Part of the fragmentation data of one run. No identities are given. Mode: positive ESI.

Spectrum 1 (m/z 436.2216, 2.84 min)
86.099 (19), 101.065 (21), 110.070 (34), 117.034 (15), 118.001 (22), 119.049 (18), 126.054 (22), 147.042 (100), 183.141 (17), 195.114 (17), 204.100 (77), 207.072 (16), 224.036 (18), 241.102 (16), 255.113 (19), 263.079 (17), 266.998 (16), 275.172 (23), 292.200 (29), 293.070 (22), 302.126 (17), 321.196 (18), 340.168 (20), 348.118 (21), 357.953 (19), 396.170 (17), 396.229 (56), 436.218 (58)

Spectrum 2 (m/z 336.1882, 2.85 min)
86.098 (41), 95.089 (28), 98.062 (17), 120.082 (100), 148.130 (24), 164.059 (23), 169.133 (24), 176.110 (22), 186.016 (18), 189.107 (17), 190.076 (20), 201.001 (17), 201.061 (20), 215.048 (19), 223.103 (19), 224.111 (20), 232.881 (18), 233.164 (46), 234.176 (35), 254.899 (19), 261.157 (54), 284.959 (20), 289.057 (17), 296.075 (27), 299.814 (31), 304.035 (26), 314.922 (17), 331.212 (30)

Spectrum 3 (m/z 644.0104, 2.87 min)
145.999 (3), 165.048 (4), 173.872 (4), 191.954 (3), 210.925 (4), 225.035 (3), 233.970 (3), 248.906 (5), 265.963 (3), 342.062 (3), 384.945 (3), 398.489 (3), 509.704 (4), 516.914 (3), 518.589 (4), 538.073 (5), 556.155 (3), 558.810 (3), 580.571 (3), 602.019 (11), 613.241 (3), 622.013 (3), 639.856 (3), 640.023 (3), 640.998 (34), 641.259 (4), 641.488 (5), 644.011 (100)

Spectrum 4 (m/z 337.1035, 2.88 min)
86.098 (5), 95.049 (4), 120.083 (11), 121.085 (4), 125.062 (5), 136.999 (4), 144.098 (4), 148.109 (4), 158.078 (4), 162.012 (5), 176.109 (19), 212.136 (4), 223.117 (5), 233.164 (5), 238.111 (4), 255.080 (6), 261.165 (4), 262.952 (5), 269.945 (5), 278.986 (4), 300.144 (4), 302.906 (4), 309.145 (5), 313.199 (4), 329.158 (4), 331.214 (13), 335.206 (9), 337.103 (100)

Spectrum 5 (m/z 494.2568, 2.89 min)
119.050 (18), 128.108 (100), 129.136 (17), 147.042 (52), 160.079 (15), 177.055 (21), 188.082 (14), 204.101 (79), 209.132 (12), 221.116 (12), 228.098 (18), 255.108 (16), 255.197 (12), 256.094 (16), 275.171 (45), 284.090 (26), 301.118 (53), 302.110 (29), 304.217 (12), 322.212 (17), 331.227 (20), 348.228 (68), 349.231 (16), 364.772 (12), 396.480 (20), 461.134 (17), 477.150 (30), 478.126 (21)

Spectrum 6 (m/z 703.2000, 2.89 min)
84.026 (13), 162.052 (26), 163.059 (8), 164.113 (8), 201.106 (9), 208.057 (33), 228.912 (11), 257.074 (10), 285.161 (8), 293.147 (13), 322.060 (8), 337.113 (11), 353.108 (16), 361.166 (8), 376.912 (9), 404.097 (8), 415.973 (12), 442.117 (9), 482.560 (9), 488.984 (11), 540.008 (10), 559.664 (12), 606.570 (9), 617.993 (8), 622.029 (11), 629.265 (15), 643.116 (9), 644.012 (100)

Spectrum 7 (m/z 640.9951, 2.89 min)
120.073 (39), 129.141 (23), 183.090 (22), 196.012 (23), 222.065 (20), 229.918 (26), 231.909 (23), 232.919 (25), 245.952 (28), 261.154 (23), 310.173 (24), 338.045 (21), 345.904 (22), 360.918 (21), 373.963 (20), 387.194 (30), 398.672 (20), 459.941 (22), 496.168 (25), 525.025 (34), 540.217 (21), 543.139 (22), 601.759 (24), 602.027 (100), 617.966 (42), 618.979 (25), 621.006 (23), 635.343 (21)

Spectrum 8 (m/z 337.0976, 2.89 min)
84.083 (30), 86.095 (27), 95.087 (35), 115.038 (35), 123.043 (48), 146.059 (34), 151.027 (34), 158.093 (28), 176.110 (100), 186.984 (34), 190.135 (34), 203.139 (28), 208.004 (28), 215.076 (28), 223.096 (30), 233.166 (80), 241.099 (45), 253.045 (28), 261.158 (56), 270.043 (34), 277.097 (35), 280.165 (35), 298.951 (34), 309.119 (58), 326.068 (52), 335.197 (54), 335.230 (27), 335.286 (31)

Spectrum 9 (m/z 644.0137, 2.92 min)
97.031 (4), 219.114 (4), 269.867 (4), 389.160 (4), 396.090 (4), 408.971 (5), 442.855 (4), 448.418 (5), 457.212 (4), 475.798 (4), 502.447 (6), 503.152 (6), 510.681 (5), 512.088 (4), 521.983 (5), 529.178 (4), 542.146 (5), 544.018 (4), 562.763 (5), 569.069 (6), 573.069 (4), 602.026 (12), 605.567 (5), 630.295 (4), 640.955 (8), 641.002 (27), 641.506 (17), 644.010 (100)

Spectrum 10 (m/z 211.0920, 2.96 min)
77.040 (9), 84.959 (10), 105.033 (7), 118.047 (6), 125.985 (5), 149.057 (14), 161.040 (13), 162.003 (7), 166.052 (6), 168.946 (8), 176.977 (6), 179.056 (8), 188.065 (5), 207.023 (8), 211.091 (100)

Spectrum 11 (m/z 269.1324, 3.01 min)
110.076 (9), 115.079 (9), 166.051 (10), 188.222 (7), 188.971 (9), 191.143 (5), 193.017 (8), 197.053 (15), 204.097 (5), 211.129 (6), 213.113 (6), 217.080 (7), 229.073 (7), 238.104 (11), 251.092 (18), 253.140 (6), 255.159 (10), 269.131 (100)

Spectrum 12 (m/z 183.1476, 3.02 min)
84.960 (10), 93.038 (8), 97.967 (14), 100.080 (6), 115.959 (14), 115.978 (6), 131.972 (6), 136.003 (8), 137.974 (8), 138.992 (5), 143.065 (14), 154.024 (7), 155.069 (7), 156.137 (100), 157.020 (11), 157.138 (15), 157.973 (6), 159.942 (7), 159.969 (34), 161.101 (14), 164.013 (8), 173.082 (7), 177.955 (10), 180.013 (12), 183.144 (69)

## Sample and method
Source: Homo sapiens
Acquired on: impact
Method: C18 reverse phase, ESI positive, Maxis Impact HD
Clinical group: healthy
Material: feces
Time: day 2
Extract: ethanol-water (9:1)
Dataset: Malawi Legume Study
